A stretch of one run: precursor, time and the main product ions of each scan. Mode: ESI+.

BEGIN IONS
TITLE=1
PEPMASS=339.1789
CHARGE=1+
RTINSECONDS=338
339.1762 100
336.2912 2
228.1261 2
113.9753 6
END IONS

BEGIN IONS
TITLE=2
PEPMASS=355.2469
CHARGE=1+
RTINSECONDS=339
355.2442 100
267.8747 5
255.8732 2
254.8681 6
201.9538 9
190.1039 12
185.0593 4
152.0546 2
152.0288 15
112.9667 7
END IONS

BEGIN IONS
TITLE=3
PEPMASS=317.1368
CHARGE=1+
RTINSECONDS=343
317.1328 26
233.2797 6
188.9408 42
178.0862 36
169.1160 32
161.0917 9
97.1299 3
97.0999 100
57.0323 12
END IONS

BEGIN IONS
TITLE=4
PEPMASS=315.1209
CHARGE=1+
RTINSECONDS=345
234.0102 4
145.0625 16
141.0241 13
114.9403 6
113.9641 18
57.0327 100
55.0532 46
43.0529 16
END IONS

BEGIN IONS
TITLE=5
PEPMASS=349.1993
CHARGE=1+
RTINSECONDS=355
349.1992 100
313.0688 2
285.0077 4
275.1581 2
267.2470 1
267.1624 10
241.1668 2
235.0427 14
201.0884 4
147.1177 4
43.0560 3
END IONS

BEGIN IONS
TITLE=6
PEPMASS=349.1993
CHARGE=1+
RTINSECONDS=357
349.1992 100
299.9247 2
293.0986 16
285.8006 11
233.0703 5
193.0832 4
185.1180 6
167.1446 13
93.0689 2
END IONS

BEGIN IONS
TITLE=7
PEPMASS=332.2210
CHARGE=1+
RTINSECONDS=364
332.2204 100
314.8598 1
314.2705 3
296.2787 1
291.0796 2
END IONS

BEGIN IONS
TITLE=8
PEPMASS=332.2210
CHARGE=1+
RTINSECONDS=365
332.2201 100
255.8788 8
241.2933 1
237.0224 1
154.9406 6
150.1007 2
134.0658 3
125.0812 1
125.0580 11
69.0688 2
END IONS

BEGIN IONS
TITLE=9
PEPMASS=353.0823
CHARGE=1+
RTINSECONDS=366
353.0824 100
335.2202 11
334.9807 22
332.1245 36
317.2135 9
275.1642 13
225.1880 18
209.1714 6
199.0942 2
183.0776 10
END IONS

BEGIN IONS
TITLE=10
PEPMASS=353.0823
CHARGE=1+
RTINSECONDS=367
291.8046 4
113.0959 100
END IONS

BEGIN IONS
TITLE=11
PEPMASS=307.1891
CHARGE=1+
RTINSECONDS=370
307.1877 100
289.2126 1
204.8142 11
184.1791 4
149.0951 4
125.0952 2
109.0769 6
68.0497 4
60.0492 1
45.0320 3
END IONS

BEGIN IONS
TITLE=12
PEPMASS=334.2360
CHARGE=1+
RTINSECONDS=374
139.0081 36
93.0567 83
87.0450 71
55.0173 100
END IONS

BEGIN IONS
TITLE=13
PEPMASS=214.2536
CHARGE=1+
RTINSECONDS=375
214.2544 60
154.9758 24
141.9604 17
140.9589 100
130.9425 28
124.9653 11
112.9888 2
106.9513 7
101.9401 30
98.9751 3
97.9664 15
97.0413 5
96.9605 47
91.0529 17
85.9438 13
83.9270 5
57.0695 44
56.9649 16
55.9674 6
55.9340 69
43.0531 46
END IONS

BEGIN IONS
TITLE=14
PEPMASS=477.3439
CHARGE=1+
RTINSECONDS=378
477.3428 79
441.8022 3
376.2580 21
231.2122 10
187.2239 13
102.0904 71
60.0439 100
END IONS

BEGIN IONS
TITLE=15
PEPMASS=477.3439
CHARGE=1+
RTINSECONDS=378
442.2483 2
405.2101 3
376.2581 15
353.0236 3
291.1320 5
102.0904 100
99.0434 5
61.0334 2
60.0440 75
END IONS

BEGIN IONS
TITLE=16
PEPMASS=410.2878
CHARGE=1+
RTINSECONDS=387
410.2861 35
393.1211 3
351.2910 5
320.2559 100
310.1737 3
284.1041 3
194.9300 2
189.2291 14
187.2250 9
89.0589 6
59.0484 5
43.0569 2
END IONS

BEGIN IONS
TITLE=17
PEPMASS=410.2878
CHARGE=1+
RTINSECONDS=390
292.8265 4
201.0787 40
186.2204 100
130.1624 6
123.0447 24
END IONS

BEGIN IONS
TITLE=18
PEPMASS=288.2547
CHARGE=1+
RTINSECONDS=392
288.2556 77
218.0663 19
183.1726 3
172.8586 6
109.0993 8
106.0850 100
88.0754 42
END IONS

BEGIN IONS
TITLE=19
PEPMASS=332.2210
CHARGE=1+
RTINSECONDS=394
332.2212 100
314.3879 3
240.2690 11
229.0353 3
188.9859 3
167.1666 4
117.0699 34
99.0084 1
98.9827 32
91.0530 29
END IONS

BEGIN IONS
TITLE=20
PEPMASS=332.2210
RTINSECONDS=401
332.2208 100
314.2076 6
273.8583 13
254.8680 2
249.8302 6
194.1138 14
END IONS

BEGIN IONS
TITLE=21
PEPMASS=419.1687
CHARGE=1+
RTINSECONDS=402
394.8020 37
337.1131 100
249.8345 70
198.0087 55
112.1270 5
112.0744 58
43.0530 49
END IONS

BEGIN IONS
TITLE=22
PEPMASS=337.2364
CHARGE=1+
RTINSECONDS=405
222.9732 100
210.0060 5
209.9873 29
176.8842 4
164.8722 19
159.0117 65
81.0420 15
45.0329 10
END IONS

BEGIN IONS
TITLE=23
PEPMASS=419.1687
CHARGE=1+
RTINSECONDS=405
337.9396 6
337.2792 12
337.1586 2
337.1147 100
273.1494 23
259.1126 36
END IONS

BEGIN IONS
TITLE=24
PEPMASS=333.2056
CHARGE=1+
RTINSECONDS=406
301.8788 10
283.8186 31
190.0504 7
107.0484 43
69.0688 100
58.0650 34
56.0483 10
END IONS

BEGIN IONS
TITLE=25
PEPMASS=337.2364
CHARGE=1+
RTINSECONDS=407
337.2353 100
249.1451 13
249.0734 9
225.1294 5
222.9723 16
96.9970 6
82.9800 2
68.0243 4
END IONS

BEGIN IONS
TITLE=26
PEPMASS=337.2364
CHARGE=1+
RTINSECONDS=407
251.0041 23
236.9847 9
223.9813 82
222.9725 100
195.9511 16
159.0119 13
150.1859 4
109.0738 16
57.0695 71
51.9395 30
END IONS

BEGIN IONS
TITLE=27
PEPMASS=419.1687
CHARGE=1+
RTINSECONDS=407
401.2071 39
378.1423 100
377.1353 41
338.1361 3
337.8254 5
337.1092 42
149.1324 9
END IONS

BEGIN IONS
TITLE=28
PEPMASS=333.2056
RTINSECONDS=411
333.2035 100
91.0528 8
END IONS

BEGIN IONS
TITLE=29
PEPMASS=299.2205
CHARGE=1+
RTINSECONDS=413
299.2184 100
282.2750 24
239.1771 7
235.2109 2
198.8840 9
165.0549 16
155.9876 8
155.1255 9
113.9752 3
69.0688 7
END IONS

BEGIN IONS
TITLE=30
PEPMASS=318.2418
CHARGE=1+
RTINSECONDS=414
318.2419 100
112.0882 2
70.0649 19
69.0694 37
60.0449 24
END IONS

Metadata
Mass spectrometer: 6545 Q-TOF LC/MS
Study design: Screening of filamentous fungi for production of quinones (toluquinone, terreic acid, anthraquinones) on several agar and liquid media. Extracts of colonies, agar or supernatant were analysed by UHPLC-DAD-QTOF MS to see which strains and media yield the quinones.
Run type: blank
Title: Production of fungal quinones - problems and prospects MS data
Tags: Penicillium, quinones, toluquinone, terreic acid, anthraquinones
Accession: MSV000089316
